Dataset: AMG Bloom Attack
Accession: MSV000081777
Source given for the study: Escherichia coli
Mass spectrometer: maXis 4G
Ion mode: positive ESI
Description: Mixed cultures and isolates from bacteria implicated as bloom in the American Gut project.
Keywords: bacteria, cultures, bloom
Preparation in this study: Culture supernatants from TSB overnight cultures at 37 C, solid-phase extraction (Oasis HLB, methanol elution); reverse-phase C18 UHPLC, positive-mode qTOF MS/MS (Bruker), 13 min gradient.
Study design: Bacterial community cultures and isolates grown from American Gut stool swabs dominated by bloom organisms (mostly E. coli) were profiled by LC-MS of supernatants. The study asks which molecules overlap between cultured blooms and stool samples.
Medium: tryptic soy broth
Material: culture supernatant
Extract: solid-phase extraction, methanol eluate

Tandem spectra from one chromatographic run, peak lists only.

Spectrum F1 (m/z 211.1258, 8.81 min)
81.062,34
86.087,129
98.052,107
138.114,99
154.058,41
168.167,27
183.135,108
194.104,40
196.057,28
211.126,1000

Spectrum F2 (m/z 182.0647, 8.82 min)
85.065,92
121.064,59
127.078,48
127.108,88
138.107,52
140.062,80
149.026,50
153.124,143
165.092,65
182.065,1000

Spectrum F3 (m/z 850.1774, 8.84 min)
223.044,319
225.023,559
284.984,507
299.037,771
355.039,688
358.999,328
371.069,1000
372.071,326
429.054,221
445.080,443

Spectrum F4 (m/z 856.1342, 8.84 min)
225.022,216
284.987,222
299.038,264
301.034,157
355.039,190
357.039,178
371.070,246
372.069,196
373.067,310
856.134,1000

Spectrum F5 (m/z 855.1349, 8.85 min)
223.044,170
225.023,229
284.985,184
299.036,259
355.040,293
356.039,184
371.071,403
372.071,240
373.068,227
855.135,1000

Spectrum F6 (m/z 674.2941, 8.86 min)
130.038,87
143.104,65
147.062,228
227.082,56
233.108,143
244.109,1000
245.110,143
504.202,624
505.205,169
674.295,201

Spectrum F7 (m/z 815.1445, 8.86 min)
149.031,156
167.041,332
225.022,219
239.075,530
284.987,211
299.038,685
355.039,1000
356.040,370
358.996,231
429.053,167

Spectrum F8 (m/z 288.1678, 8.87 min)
86.088,1000
116.060,283
118.075,112
142.085,119
142.110,73
143.106,70
171.096,217
175.094,225
214.111,73
288.169,78

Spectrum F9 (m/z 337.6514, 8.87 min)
130.037,204
136.065,138
143.105,1000
147.064,245
171.099,339
202.101,83
233.112,242
244.110,983
245.115,204
261.105,125

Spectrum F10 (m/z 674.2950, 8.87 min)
136.062,47
143.108,43
147.064,266
233.109,174
244.109,1000
245.113,134
261.102,47
504.203,761
505.205,222
674.297,250

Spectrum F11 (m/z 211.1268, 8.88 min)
86.089,190
96.036,25
98.053,34
129.041,23
138.110,17
154.060,44
171.104,23
177.086,35
183.135,76
211.126,1000

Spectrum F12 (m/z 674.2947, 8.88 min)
130.036,75
143.103,79
147.064,213
227.084,117
233.110,194
244.108,1000
245.112,96
504.203,791
505.207,225
674.294,192

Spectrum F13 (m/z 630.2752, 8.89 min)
129.092,89
147.063,107
240.112,39
244.110,483
309.168,41
387.170,54
391.167,121
392.168,39
627.229,58
630.275,1000

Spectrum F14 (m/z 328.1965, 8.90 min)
86.089,352
95.040,125
114.082,121
116.061,852
117.064,186
183.137,167
185.147,1000
186.153,167
213.134,299
268.254,144

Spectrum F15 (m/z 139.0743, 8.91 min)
96.064,56
98.974,39
109.069,78
110.072,31
111.110,28
121.068,232
122.067,44
139.073,1000

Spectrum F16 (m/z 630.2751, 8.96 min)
120.072,56
129.091,192
147.064,156
227.089,36
244.109,454
245.110,87
369.159,57
391.170,55
627.235,46
630.278,1000

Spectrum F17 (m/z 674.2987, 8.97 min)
130.041,56
147.064,88
233.111,114
244.109,1000
245.112,136
261.103,121
431.198,89
504.206,839
505.212,276
674.299,283

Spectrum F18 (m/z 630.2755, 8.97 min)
120.070,72
129.092,229
147.065,261
240.117,79
244.111,506
245.110,91
387.174,67
391.171,110
627.234,69
630.277,1000

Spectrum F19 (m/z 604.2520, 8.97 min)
116.061,174
136.064,245
169.118,243
227.084,176
233.113,137
261.106,166
360.165,176
489.195,313
490.200,153
604.252,1000

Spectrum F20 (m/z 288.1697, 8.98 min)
86.089,1000
116.061,222
117.064,54
120.070,55
142.085,115
142.112,137
171.100,227
175.095,146
214.114,147
288.169,112

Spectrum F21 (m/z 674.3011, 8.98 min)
130.040,55
143.107,78
147.065,205
233.109,138
244.110,1000
245.113,71
261.102,83
504.207,594
505.209,154
674.300,203

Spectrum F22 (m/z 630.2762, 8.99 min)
120.072,64
129.090,126
130.036,71
147.066,147
227.094,58
244.111,502
245.107,52
309.163,45
391.176,45
630.275,1000

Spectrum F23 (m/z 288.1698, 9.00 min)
86.089,1000
116.060,187
118.077,112
120.071,63
142.085,102
142.110,76
143.107,100
171.099,297
175.094,245
214.117,116

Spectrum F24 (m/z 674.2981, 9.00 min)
130.037,88
136.063,68
147.065,227
233.109,179
244.111,1000
245.114,100
504.207,698
505.208,178
506.209,58
674.306,245

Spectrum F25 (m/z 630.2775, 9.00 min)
84.072,43
129.091,182
130.039,78
147.063,177
227.090,53
244.110,449
258.139,52
391.170,64
613.264,61
630.277,1000

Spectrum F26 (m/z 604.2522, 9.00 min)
136.063,309
169.119,187
227.085,235
233.112,94
261.102,92
326.146,108
441.208,89
489.197,317
601.485,101
604.253,1000

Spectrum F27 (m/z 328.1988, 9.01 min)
86.089,364
90.968,118
116.060,624
183.138,165
185.149,1000
186.154,251
211.125,86
213.143,604
214.150,125
238.871,86

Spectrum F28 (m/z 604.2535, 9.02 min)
136.065,278
169.120,244
197.112,133
227.084,135
261.100,86
360.165,99
489.195,324
490.201,122
601.444,98
604.256,1000

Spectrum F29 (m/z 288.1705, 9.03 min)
86.089,1000
87.092,50
116.061,234
118.076,112
142.086,62
142.112,60
171.099,260
175.095,345
214.114,75
288.169,90

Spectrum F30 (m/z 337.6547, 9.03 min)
130.038,192
136.063,78
143.105,605
144.110,91
147.066,263
171.098,133
227.085,123
233.112,150
244.112,1000
261.101,91

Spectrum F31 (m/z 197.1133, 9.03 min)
98.052,75
100.068,122
105.059,87
120.073,57
124.089,44
146.062,48
154.063,171
155.069,56
169.124,62
197.113,1000

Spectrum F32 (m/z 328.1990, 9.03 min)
86.088,492
114.078,106
116.062,1000
117.066,120
120.072,147
183.136,112
185.151,917
186.147,108
213.144,736
229.146,120

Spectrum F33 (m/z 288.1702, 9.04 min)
86.089,1000
87.091,37
116.060,157
118.079,71
129.092,59
142.112,81
171.101,184
175.094,255
214.113,81
288.172,96

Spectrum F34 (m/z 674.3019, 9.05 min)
136.064,73
147.066,122
227.087,63
233.107,110
244.111,1000
245.114,148
431.198,58
504.208,879
505.212,243
674.297,186

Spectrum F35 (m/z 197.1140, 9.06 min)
98.053,163
100.068,75
113.055,34
116.058,38
124.091,64
141.128,98
151.076,42
164.045,46
169.122,113
197.114,1000

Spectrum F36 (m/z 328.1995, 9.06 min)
86.089,490
116.061,1000
185.152,522
186.159,151
211.126,138
213.144,233
267.154,97
310.188,126
326.344,132
326.373,116

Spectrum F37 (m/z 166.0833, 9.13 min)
93.061,117
95.067,121
107.039,110
120.071,399
122.074,81
124.076,593
124.106,92
125.085,95
139.115,260
166.085,1000

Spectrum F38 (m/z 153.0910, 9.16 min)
91.049,105
110.048,76
112.027,120
123.050,76
130.055,94
130.989,105
135.082,232
153.093,1000

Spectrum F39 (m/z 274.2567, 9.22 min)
88.069,68
107.964,62
110.088,30
190.891,34
215.209,51
231.095,34
238.173,43
248.100,36
256.247,49
274.256,1000

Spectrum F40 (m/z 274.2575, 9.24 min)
86.089,47
88.067,38
106.077,158
130.074,30
188.059,40
205.085,38
215.066,48
230.235,27
255.273,43
274.258,1000

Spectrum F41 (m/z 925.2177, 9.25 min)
223.050,285
225.031,411
284.993,518
299.045,677
355.049,699
359.008,375
371.080,1000
372.081,375
429.064,307
445.095,505

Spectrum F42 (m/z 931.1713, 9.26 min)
225.031,207
284.995,200
299.045,262
355.051,230
357.049,224
371.080,272
372.081,250
373.078,228
929.171,1000
931.168,818

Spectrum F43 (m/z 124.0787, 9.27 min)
82.939,19
83.050,22
106.068,20
124.079,1000

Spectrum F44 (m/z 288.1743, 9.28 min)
86.089,1000
88.071,52
110.062,79
116.062,52
118.078,80
120.075,50
143.108,71
171.101,87
175.097,338
197.083,55

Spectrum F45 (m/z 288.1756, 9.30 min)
86.090,1000
116.063,109
118.078,83
129.094,55
142.092,38
142.116,50
171.102,151
175.098,200
214.120,62
288.174,89

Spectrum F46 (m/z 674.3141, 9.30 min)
130.041,54
147.069,139
227.090,60
233.114,141
244.116,1000
245.118,122
261.106,90
504.216,580
505.218,162
674.313,218

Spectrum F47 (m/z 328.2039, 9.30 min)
86.091,280
116.063,853
183.137,131
185.152,1000
186.157,153
211.131,105
213.115,103
213.146,456
229.147,147
326.365,121

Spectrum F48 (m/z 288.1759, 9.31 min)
86.090,1000
116.064,211
118.079,100
142.089,66
142.114,80
143.107,98
171.103,231
175.097,344
214.119,92
288.174,98

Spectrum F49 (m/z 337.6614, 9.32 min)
84.038,200
130.039,187
143.109,721
147.065,294
171.104,156
219.138,148
227.089,214
233.116,227
244.115,1000
261.111,188

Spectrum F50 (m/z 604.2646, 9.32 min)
136.067,258
169.121,180
197.117,183
227.092,210
233.117,156
261.111,204
441.212,95
489.206,477
490.211,124
604.261,1000

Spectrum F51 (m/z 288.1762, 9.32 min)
86.091,1000
116.063,130
118.080,89
142.089,81
143.111,61
171.103,178
175.097,195
214.119,137
243.153,55
288.180,116

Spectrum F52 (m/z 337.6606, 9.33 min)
84.038,165
120.073,183
130.041,217
136.068,428
143.111,913
147.067,177
169.125,140
227.090,161
233.120,239
244.116,1000

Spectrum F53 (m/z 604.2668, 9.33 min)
116.062,89
136.067,235
169.125,209
197.117,149
227.091,104
233.114,182
261.107,96
360.172,98
489.207,315
604.264,1000

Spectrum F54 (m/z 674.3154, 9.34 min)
130.041,83
147.068,176
233.115,176
244.115,1000
245.120,133
268.153,82
431.213,103
504.217,981
505.222,278
674.317,337

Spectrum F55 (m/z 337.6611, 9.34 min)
84.037,255
84.077,137
130.042,174
143.108,633
147.071,286
171.104,121
233.117,143
244.116,1000
245.124,127
321.302,106

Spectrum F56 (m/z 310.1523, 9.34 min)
86.091,147
104.047,1000
144.020,147
147.099,184
199.077,157
211.090,263
226.137,194
244.154,936
246.114,212
310.156,719

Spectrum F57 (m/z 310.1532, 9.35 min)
86.090,142
104.047,632
116.064,139
120.074,209
129.093,173
199.101,163
244.154,1000
245.113,149
286.148,240
310.157,849

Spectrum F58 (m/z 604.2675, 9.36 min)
136.067,435
147.067,122
169.125,519
197.119,249
227.089,258
261.104,126
441.212,150
489.210,732
490.216,220
604.266,1000

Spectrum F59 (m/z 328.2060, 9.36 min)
86.091,344
116.063,867
120.073,122
183.139,158
185.156,1000
211.130,79
213.146,469
235.132,68
236.107,64
326.356,81

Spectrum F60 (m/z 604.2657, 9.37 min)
136.068,68
169.124,130
197.116,90
227.090,68
261.110,90
326.152,86
360.172,72
441.211,76
489.207,367
604.267,1000

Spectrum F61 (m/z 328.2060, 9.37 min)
86.091,493
91.048,93
116.063,1000
120.072,84
183.141,139
185.155,993
198.106,88
211.132,175
213.148,474
229.137,251

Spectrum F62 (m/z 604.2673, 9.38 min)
136.068,280
169.123,181
197.120,100
227.092,170
233.116,101
261.110,126
326.152,96
489.208,291
490.212,122
604.268,1000

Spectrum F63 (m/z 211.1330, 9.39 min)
86.090,297
98.058,64
113.096,54
114.083,54
154.063,93
165.050,65
183.140,222
193.077,82
193.099,60
211.132,1000

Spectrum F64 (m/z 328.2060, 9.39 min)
86.090,455
116.065,1000
120.075,135
136.070,59
183.140,133
185.155,771
203.073,76
211.131,154
213.148,468
229.145,112

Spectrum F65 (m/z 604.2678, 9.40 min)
136.067,199
169.125,131
227.092,105
261.108,130
326.160,82
360.174,105
441.209,78
489.210,433
490.215,105
604.267,1000

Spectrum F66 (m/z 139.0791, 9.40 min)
78.030,48
80.035,32
96.058,51
108.057,22
109.069,116
110.082,44
114.036,40
121.070,297
122.050,47
139.079,1000

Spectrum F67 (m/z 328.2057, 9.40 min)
86.090,671
116.063,1000
120.074,340
183.138,315
185.156,710
213.148,367
214.145,138
229.141,163
282.114,138
326.362,127

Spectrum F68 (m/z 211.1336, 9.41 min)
84.039,93
86.090,121
123.102,57
137.044,64
154.065,128
166.116,57
167.109,52
183.135,123
187.094,48
211.132,1000

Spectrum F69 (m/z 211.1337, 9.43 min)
84.076,32
86.091,192
87.090,25
105.066,27
138.118,33
148.097,25
183.143,152
186.101,43
192.091,29
211.135,1000

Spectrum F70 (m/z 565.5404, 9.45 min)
281.283,247
282.267,1000
283.269,153
299.294,309
300.296,98
309.310,115
310.295,801
311.300,170
327.322,317
565.541,664

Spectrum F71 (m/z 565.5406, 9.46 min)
281.283,217
282.266,932
283.270,155
299.292,571
300.294,106
309.312,268
310.297,888
311.298,220
327.323,488
565.540,1000

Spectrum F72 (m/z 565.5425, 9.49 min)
281.283,317
282.267,1000
283.270,179
299.294,565
309.314,333
310.297,863
311.301,217
327.323,428
328.327,114
565.543,908

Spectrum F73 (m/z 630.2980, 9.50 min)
120.075,81
129.095,161
147.068,194
227.092,81
240.120,121
244.117,451
302.141,71
387.183,80
391.180,70
630.297,1000

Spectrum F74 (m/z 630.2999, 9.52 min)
129.096,133
130.043,52
147.071,107
229.140,49
244.118,317
245.119,68
369.172,42
391.178,59
627.261,62
630.298,1000

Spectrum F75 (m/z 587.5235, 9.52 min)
86.088,17
139.994,17
158.006,14
169.121,16
199.169,13
278.172,16
288.152,13
314.151,16
428.199,32
587.524,1000

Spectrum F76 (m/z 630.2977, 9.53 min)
120.074,50
129.096,103
130.045,47
147.070,106
227.091,42
244.118,324
255.095,33
391.180,59
627.258,60
630.300,1000

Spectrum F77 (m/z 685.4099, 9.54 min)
221.099,9
251.039,8
440.188,10
496.257,8
497.246,11
562.147,8
608.374,13
683.306,16
683.437,8
685.409,1000

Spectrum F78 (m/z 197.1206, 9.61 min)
98.053,207
98.083,83
100.066,95
105.061,149
112.078,95
124.107,101
152.011,103
154.070,129
180.099,92
197.120,1000

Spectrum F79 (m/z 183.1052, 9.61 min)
83.083,551
107.055,490
109.070,714
115.962,612
132.961,551
143.968,551
161.967,592
164.064,1000
165.091,449
183.105,939

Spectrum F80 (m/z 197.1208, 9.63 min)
94.060,68
98.055,103
107.068,83
108.077,89
123.090,130
124.107,71
125.065,71
137.028,77
154.068,68
197.119,1000

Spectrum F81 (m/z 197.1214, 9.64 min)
85.067,119
98.058,168
99.060,86
137.094,104
154.069,93
154.120,108
169.128,71
171.084,71
181.057,97
197.118,1000

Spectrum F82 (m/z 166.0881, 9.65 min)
107.037,80
110.067,71
120.076,241
124.082,643
125.076,68
131.079,77
133.079,64
139.113,93
147.089,80
166.089,1000

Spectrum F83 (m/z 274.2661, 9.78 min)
84.078,47
87.041,91
106.083,89
117.069,83
229.131,44
231.109,65
254.242,59
256.257,106
259.153,71
274.267,1000

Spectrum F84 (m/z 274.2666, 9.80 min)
98.055,64
120.079,78
167.137,71
183.145,68
215.080,64
231.138,54
233.092,54
257.124,88
263.123,78
274.266,1000

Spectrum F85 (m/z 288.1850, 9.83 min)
86.094,1000
116.067,382
118.084,58
129.101,75
142.094,122
142.117,84
171.108,204
175.104,228
214.120,122
288.183,71

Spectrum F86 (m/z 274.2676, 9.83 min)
88.073,169
110.069,62
120.079,68
125.066,95
146.053,62
205.084,196
231.100,65
233.147,62
245.202,71
274.264,1000

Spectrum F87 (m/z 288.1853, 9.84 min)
86.093,1000
116.068,200
118.083,102
142.096,86
143.109,69
169.100,51
171.109,245
175.102,322
214.124,115
288.183,163

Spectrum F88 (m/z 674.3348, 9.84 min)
143.114,110
147.072,170
227.100,45
233.121,193
244.123,1000
245.128,115
261.117,135
504.234,840
505.238,152
674.332,292

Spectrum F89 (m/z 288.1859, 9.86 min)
86.094,1000
116.067,202
118.081,161
129.100,71
142.091,120
142.120,68
171.109,274
175.102,231
176.110,71
288.183,109

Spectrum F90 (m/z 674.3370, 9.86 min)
143.114,43
147.073,115
233.123,133
244.124,1000
245.124,119
261.122,49
268.167,35
504.234,766
505.239,244
674.333,189

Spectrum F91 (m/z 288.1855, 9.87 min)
86.093,1000
87.099,57
117.070,65
118.080,78
142.123,61
143.113,76
171.110,332
175.104,316
214.127,83
288.186,112

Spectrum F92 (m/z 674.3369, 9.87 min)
143.113,109
147.072,134
233.125,124
244.124,1000
245.129,132
407.180,84
431.222,65
504.238,678
505.241,323
674.342,134

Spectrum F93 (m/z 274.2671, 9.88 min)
104.070,82
106.085,140
126.073,85
150.100,74
185.116,93
196.090,69
227.096,69
230.238,79
254.241,93
274.267,1000

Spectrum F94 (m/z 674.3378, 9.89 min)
136.067,48
147.072,143
233.119,135
244.124,1000
245.128,119
268.166,44
432.216,40
504.233,716
505.241,256
674.336,224

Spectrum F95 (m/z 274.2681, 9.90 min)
88.072,56
100.071,61
106.083,103
148.070,61
227.980,56
228.119,110
235.122,69
253.164,100
255.094,69
274.268,1000

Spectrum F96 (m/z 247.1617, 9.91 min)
83.061,116
120.086,99
123.927,109
124.083,1000
148.081,85
165.106,75
183.120,96
187.087,72
189.109,174
206.154,72

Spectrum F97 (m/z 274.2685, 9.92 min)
84.042,44
88.071,68
90.974,56
106.081,54
110.068,44
119.040,40
127.049,52
256.133,60
259.103,62
274.268,1000

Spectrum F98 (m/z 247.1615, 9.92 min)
83.064,89
110.080,95
124.084,1000
137.012,69
165.103,98
173.091,80
179.087,55
203.115,57
217.076,60
247.164,190

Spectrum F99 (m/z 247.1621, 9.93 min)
107.974,94
124.082,1000
125.088,58
148.078,55
165.106,137
190.080,64
206.134,104
207.058,113
218.080,94

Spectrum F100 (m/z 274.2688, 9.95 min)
88.073,56
106.091,86
134.066,71
149.067,64
161.121,71
197.148,59
205.092,83
217.087,88
256.262,78
274.267,1000
